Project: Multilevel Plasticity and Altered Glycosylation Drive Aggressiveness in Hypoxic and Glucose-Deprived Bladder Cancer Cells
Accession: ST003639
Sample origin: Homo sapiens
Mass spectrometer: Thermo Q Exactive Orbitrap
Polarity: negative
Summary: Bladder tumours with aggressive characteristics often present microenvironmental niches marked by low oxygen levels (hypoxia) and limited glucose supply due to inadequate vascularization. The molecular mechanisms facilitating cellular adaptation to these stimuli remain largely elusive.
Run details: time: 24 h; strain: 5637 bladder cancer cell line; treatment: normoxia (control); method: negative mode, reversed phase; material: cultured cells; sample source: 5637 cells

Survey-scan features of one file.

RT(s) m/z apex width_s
797 136.0257 5.6e5 279
797 297.2808 1.2e5 9
797 152.0095 5.6e4 120
797 146.9586 5.4e4 24
797 229.9979 4.9e4 40
797 344.9580 4.3e4 38
798 188.0323 6.1e4 144
798 273.0212 5.5e4 126
798 124.0337 5.2e4 74
798 230.9866 5.1e4 82
799 156.9910 7.2e4 8
799 131.0230 5.6e4 183
799 185.1545 4.6e4 18
799 134.0352 4.6e4 46
799 180.0160 4.5e4 29
799 136.9415 4.5e4 8
799 849.5956 4.4e4 11
801 907.5384 7.1e4 69
801 509.3287 5.9e4 11
801 294.1837 5.5e4 53
801 791.5219 4.7e4 49
801 523.3063 4.6e4 18
801 168.9889 4.4e4 17
803 522.3242 4.5e5 9
803 135.0305 4.3e5 284
803 179.0320 3.0e5 267
803 505.3344 1.6e5 8
803 323.2967 7.3e4 8
803 150.0302 6.0e4 163
803 489.2794 4.7e4 12
803 360.9711 4.2e4 25
805 328.9888 4.5e5 127
805 600.3258 1.7e5 93
805 96.0193 1.3e5 218
805 116.9331 1.0e5 15
805 495.3049 9.0e4 11
805 156.9912 7.2e4 21
805 269.2495 4.6e4 11
805 174.0015 4.3e4 17
805 183.0421 4.2e4 17
805 173.0816 4.0e4 21
806 146.0045 8.3e4 31
806 313.0794 5.6e4 60
806 101.0598 5.4e4 26
806 112.9806 5.0e4 31
806 459.3283 4.9e4 12
806 248.9608 4.6e4 102
807 146.9753 7.4e4 27
807 112.9908 6.0e4 36
807 134.9024 5.7e4 82
807 219.0513 4.9e4 28
807 163.0256 4.7e4 66
807 134.8896 4.4e4 9
809 169.9283 4.3e4 5
809 137.0348 3.8e4 9
810 146.9713 5.0e4 32
810 170.0104 4.9e4 77
810 114.9254 3.9e4 20
811 127.9259 8.8e4 7
813 848.5883 7.3e4 144
813 135.0439 4.2e4 5
813 721.5052 4.2e4 12
813 200.9546 3.9e4 25
814 599.3224 5.1e5 93
814 349.2429 1.6e5 24
814 448.2752 1.3e5 24
814 224.0601 1.2e5 106
814 101.0010 7.3e4 220
814 738.5120 6.4e4 107
814 208.9843 5.7e4 82
814 188.0212 5.6e4 86
814 152.9857 3.9e4 25
815 145.9947 2.9e5 160
815 169.0866 5.3e4 36
815 507.7055 4.7e4 5
815 188.9353 4.4e4 9
815 187.0974 4.3e4 25
815 146.0352 3.9e4 16
817 146.0043 6.5e4 25
817 800.5483 6.4e4 91
817 215.0095 5.7e4 56
818 164.0209 3.9e5 208
818 146.0190 8.8e4 38
818 145.0003 8.7e4 23
818 185.1545 4.4e4 25
819 199.0489 4.0e4 9
821 116.9335 1.4e5 7
822 127.9263 8.5e4 11
822 131.0706 4.8e4 64
822 233.0327 4.1e4 16
823 116.9332 1.3e5 21
823 144.9813 8.0e4 53
823 134.8851 6.1e4 118
823 112.9780 5.7e4 118
823 102.9558 4.9e4 25
823 182.9819 3.9e4 9
823 110.0067 3.9e4 20
825 241.0726 1.1e5 19
825 461.2668 5.6e4 23
825 512.3092 5.0e4 23
